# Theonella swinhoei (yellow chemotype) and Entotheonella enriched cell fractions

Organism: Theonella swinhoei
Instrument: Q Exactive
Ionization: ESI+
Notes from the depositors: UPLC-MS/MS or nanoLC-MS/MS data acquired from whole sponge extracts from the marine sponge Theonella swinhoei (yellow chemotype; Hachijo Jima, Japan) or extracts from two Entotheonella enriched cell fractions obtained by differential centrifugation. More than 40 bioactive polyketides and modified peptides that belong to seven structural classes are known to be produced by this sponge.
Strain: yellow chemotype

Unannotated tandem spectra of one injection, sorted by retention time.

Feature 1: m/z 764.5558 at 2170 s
113.0601:38 115.0757:56 117.0913:63 133.0860:53 157.1222:15 175.1329:23 264.0652:10 285.0090:23 299.0615:100 300.0617:28 301.0592:19 307.2627:14 355.0695:22 362.1384:10 484.4724:14 485.3449:30 528.4989:16 572.5245:13 616.5504:19 660.5771:17 704.6031:19 748.6293:57

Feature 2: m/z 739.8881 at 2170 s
157.1223:19 159.1377:4 173.1173:4 175.1329:51 176.1359:5 233.1747:25 283.2628:100 284.2667:13 291.2154:6 299.0611:13 309.2785:86 310.2816:21 367.2686:4 389.2494:8 447.2924:16 505.3334:15 563.3770:16 564.3785:5 621.4193:17 679.4620:17 680.4642:7 737.5034:19

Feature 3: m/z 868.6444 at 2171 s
133.0860:46 149.0235:14 157.1223:31 175.1330:57 227.2004:27 233.1744:19 254.2472:14 285.0088:28 299.0614:100 300.0618:27 301.0594:18 307.2629:13 355.0693:35 428.3893:12 448.3628:15 455.3989:18 630.5315:15 674.5569:14 696.4883:13 806.6362:21 850.6619:62 851.6666:35

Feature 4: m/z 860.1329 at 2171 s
133.0860:46 149.0234:12 157.1223:16 173.0594:10 175.1330:28 227.2002:12 283.2629:64 284.2667:12 285.0089:22 299.0614:100 300.0623:30 301.0587:20 307.2630:15 311.2941:11 355.0696:24 356.0694:9 359.0277:8 428.3899:9 455.3990:29 456.4043:9 470.4126:8 485.3455:17

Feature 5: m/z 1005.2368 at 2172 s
149.0233:5 157.1221:6 171.1379:78 172.1411:9 173.0596:9 175.0749:4 175.1330:12 199.1690:5 227.2004:100 228.2038:16 233.1746:5 285.0076:7 299.0612:44 300.0613:12 301.0595:11 307.2626:7 355.0694:10 399.3617:7 428.3883:7 429.2328:9 455.3997:4 1002.7627:4

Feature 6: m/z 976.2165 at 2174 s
157.1223:9 173.0596:10 175.1330:14 227.2001:9 228.9794:15 285.0088:10 299.0612:28 300.0622:8 313.2743:8 355.0692:15 385.2398:8 403.2500:30 439.2491:12 444.2527:53 457.2609:47 470.2689:22 515.2871:9 517.2822:100 578.3932:7 621.4185:8 622.4218:9 974.6326:8

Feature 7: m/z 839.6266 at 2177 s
117.0914:66 125.0000:25 133.0861:49 157.1224:25 175.1330:46 285.0090:23 299.0615:78 300.0620:23 301.0598:19 323.0860:18 355.0696:29 357.2612:22 367.1127:57 383.2760:27 411.1386:19 427.3025:19 445.3136:100 485.3448:31 489.3396:66 507.2697:25 533.3659:49 551.2963:17

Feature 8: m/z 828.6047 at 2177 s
115.0757:14 117.0913:15 133.0861:20 171.1380:88 172.1413:28 175.1330:8 199.1691:12 227.2005:100 228.2039:45 229.2068:6 285.0091:9 299.0614:34 300.0622:9 301.0596:6 309.2786:74 310.2819:55 311.2852:9 313.2733:13 355.0695:10 399.3614:6 405.2143:5 428.3890:6

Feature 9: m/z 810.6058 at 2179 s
113.0601:9 115.0757:15 117.0913:17 133.0860:15 153.0546:13 171.1379:79 175.1330:12 199.1692:12 227.2004:100 228.2039:11 299.0614:27 309.2785:74 310.2819:11 313.2737:9 355.0695:8 616.5506:17 660.5771:19 661.5807:10 704.6026:14 748.6288:13 792.6558:33 793.6589:18

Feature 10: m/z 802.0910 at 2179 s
113.0601:23 115.0757:27 117.0913:33 133.0860:34 157.1223:11 175.1330:16 227.2005:27 283.2629:100 284.2661:20 285.0089:18 299.0614:58 300.0617:16 301.0590:10 307.2631:9 313.2736:19 329.1772:8 355.0692:19 359.0271:7 413.2678:8 428.3876:7 455.3997:7 471.3297:25

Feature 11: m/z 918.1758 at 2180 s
133.0860:15 171.1380:77 172.1413:10 175.1331:9 199.1693:18 227.2005:100 228.2039:18 239.2369:12 285.0099:9 299.0607:26 300.0616:7 309.2785:8 313.2734:53 314.2768:10 355.0693:11 416.2215:10 444.2588:6 455.3996:16 516.2856:61 517.2845:43 518.2851:8 519.2828:12

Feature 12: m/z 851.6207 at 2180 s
123.1171:6 133.0860:7 238.0243:11 239.2368:16 257.2473:7 285.0089:5 299.0616:19 300.0623:6 310.1588:16 311.1648:6 313.2735:100 314.2769:13 328.1805:13 329.1773:25 346.1905:4 347.1878:9 355.0692:6 384.2047:6 385.2034:7 402.2160:38 403.2151:14 458.2435:9

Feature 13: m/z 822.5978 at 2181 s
115.0757:20 117.0913:21 125.0001:13 133.0861:28 175.1332:8 231.1427:21 285.0090:21 299.0612:87 300.0622:24 301.0586:15 307.1090:28 307.2624:8 313.2734:21 350.2569:20 350.7592:14 355.0701:21 356.0700:8 363.1717:100 364.1750:25 387.2426:9 419.2343:22 806.6370:11

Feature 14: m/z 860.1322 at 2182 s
130.1591:26 133.0860:44 157.1224:18 175.1330:29 227.2001:15 283.2629:67 284.2661:12 285.0090:26 299.0615:100 300.0620:31 301.0595:21 307.2630:14 311.2933:14 313.2734:77 314.2765:19 329.1771:18 343.1559:17 355.0691:29 447.1136:21 455.4000:19 473.1294:15 485.3441:16

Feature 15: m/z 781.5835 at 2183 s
113.0601:38 115.0757:73 117.0913:100 133.0860:51 157.1223:31 175.1330:58 199.1694:18 211.9701:52 213.9654:25 227.2004:27 233.1743:19 285.0090:33 299.0615:95 300.0621:28 301.0592:19 307.2632:21 309.2785:24 313.2735:67 355.0692:32 399.3629:18 428.3878:21 621.4184:20

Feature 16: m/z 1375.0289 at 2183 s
95.0861:11 105.0339:10 113.0601:36 129.9713:7 131.9869:8 146.9738:7 151.9767:18 185.9974:7 242.0598:7 256.0748:8 308.1425:16 310.1585:23 311.1651:17 313.2733:100 314.2768:23 329.1770:78 330.1803:18 342.1484:15 347.1877:35 385.2026:11 402.2062:11 403.2122:10

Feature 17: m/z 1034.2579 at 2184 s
157.1222:17 173.0599:15 175.1330:23 184.9512:32 233.1742:13 239.2372:12 285.0085:13 299.0612:81 300.0630:27 301.0594:21 313.2733:100 314.2769:21 355.0686:14 373.2521:73 374.2569:12 376.2807:13 391.2623:21 393.2582:12 428.3871:13 573.4673:34 592.4384:15 593.4416:11

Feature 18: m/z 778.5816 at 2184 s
175.1330:44 211.9699:23 233.1746:26 264.0651:11 285.0093:25 299.0614:100 300.0621:28 301.0593:18 307.2632:15 313.2734:57 314.2765:16 329.1769:12 355.0697:29 359.0277:11 447.2913:14 455.3997:10 505.3353:15 563.3769:15 621.4183:17 679.4598:20 737.5008:16 762.6118:12

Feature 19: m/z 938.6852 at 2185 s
133.0860:31 173.0596:8 175.1330:8 195.0833:9 227.1999:10 267.1222:8 281.0510:8 285.0094:18 299.0612:100 300.0622:31 301.0592:15 307.1071:14 307.2637:9 313.2734:35 343.1562:11 355.0694:23 357.0674:8 363.1713:25 429.2327:44 430.2368:12 517.2869:9 609.3273:13

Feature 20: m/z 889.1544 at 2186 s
133.0860:47 157.1224:27 175.1330:43 219.1746:13 227.2001:17 283.2615:12 285.0089:26 299.0616:100 300.0615:29 301.0592:19 307.2620:14 310.1588:19 313.2733:70 314.2752:15 329.1781:25 355.0694:33 359.0283:12 381.3512:15 399.3629:26 428.3886:38 490.3425:14 534.3707:12

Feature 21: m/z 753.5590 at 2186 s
157.1223:42 175.1329:100 176.1361:11 184.9509:12 227.1995:13 233.1746:51 283.2620:12 299.0613:24 309.2777:16 313.2737:35 389.2491:13 445.3150:14 447.2920:22 489.3404:15 505.3355:18 516.2867:27 517.2833:29 519.2838:17 563.3757:20 621.4176:21 679.4571:25 737.5031:24

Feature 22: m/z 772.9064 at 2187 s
169.0259:14 175.1329:100 227.2000:23 233.1741:45 283.2629:57 284.2666:15 285.0094:18 291.2162:13 299.0616:45 300.0620:13 310.1578:19 313.2731:66 323.1300:12 329.1767:37 339.1248:13 347.1876:12 355.0700:24 447.2922:12 563.3748:15 621.4204:13 679.4574:13 737.5025:18

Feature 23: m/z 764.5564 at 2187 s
109.1016:16 113.0600:38 115.0757:87 117.0913:100 133.0860:52 157.1222:22 175.1329:37 285.0089:24 299.0613:88 300.0619:26 301.0598:16 313.2731:39 355.0693:21 362.1389:17 405.2142:18 484.4723:17 528.4980:19 572.5247:18 616.5509:24 660.5760:18 704.6028:19 748.6290:72

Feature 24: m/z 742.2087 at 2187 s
113.0600:8 115.0757:89 117.0913:100 118.0946:8 133.0860:17 157.1223:19 175.1329:30 227.2003:9 251.1587:13 299.0615:22 301.1405:15 309.2786:9 310.2816:9 313.2046:10 313.2732:9 322.1217:10 323.1290:11 325.1450:8 341.1396:8 343.1562:12 413.2658:41 414.2695:14

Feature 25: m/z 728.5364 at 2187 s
157.1223:30 175.1329:68 233.1743:31 282.1268:10 283.2628:40 284.2666:10 285.0098:10 299.0615:28 306.1259:11 308.1426:37 309.1492:16 313.2738:24 322.1205:21 323.1258:15 324.1372:45 325.1443:49 326.1522:27 327.1597:13 341.1357:10 343.1563:100 344.1594:23 355.0727:10

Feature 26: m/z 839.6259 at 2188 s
117.0913:66 125.0000:50 133.0861:59 157.1223:23 169.0260:29 175.1330:41 223.1538:27 285.0092:26 299.0615:78 300.0613:25 313.2732:100 314.2773:27 323.0866:37 355.0694:29 367.1124:26 371.2641:73 372.2664:28 373.2540:65 401.2871:43 445.3134:62 489.3394:48 533.3660:49

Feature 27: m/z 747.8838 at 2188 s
157.1223:38 159.1379:11 169.0261:26 173.1175:6 175.1328:100 176.1361:10 213.0526:7 233.1745:41 251.1578:13 251.1847:6 285.0085:9 291.2161:9 299.0611:24 300.0617:7 307.2630:6 313.2734:8 321.1339:9 355.0694:9 367.2683:6 377.1955:7 416.2964:6 745.5066:7

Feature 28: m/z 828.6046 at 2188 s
115.0757:19 117.0913:20 133.0860:19 171.1379:90 172.1413:29 175.1330:12 199.1692:16 227.2005:100 228.2039:47 285.0081:9 299.0613:30 300.0622:9 309.2784:21 310.2817:16 313.2734:51 314.2763:10 329.1775:18 355.0695:10 387.2028:9 402.2157:9 405.2142:20 407.2103:10

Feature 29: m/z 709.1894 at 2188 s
157.1223:43 175.1329:91 233.1743:39 283.2629:28 285.0091:23 299.0614:78 300.0622:23 301.0595:13 307.2632:22 309.2784:100 310.2820:17 313.2734:45 323.0865:23 354.2093:17 355.0695:25 381.3513:14 399.3619:28 401.2869:48 428.3885:44 429.3916:17 445.3137:23 592.4388:20

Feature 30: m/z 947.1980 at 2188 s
133.0860:45 157.1223:23 175.1330:38 227.2002:16 285.0092:31 299.0615:56 300.0627:18 307.2625:16 311.2942:22 313.2734:96 314.2772:24 332.1277:24 355.0695:40 383.2052:18 414.2223:15 485.3445:90 486.3473:25 495.2652:20 496.2684:18 570.1949:17 589.1924:23 619.3063:100
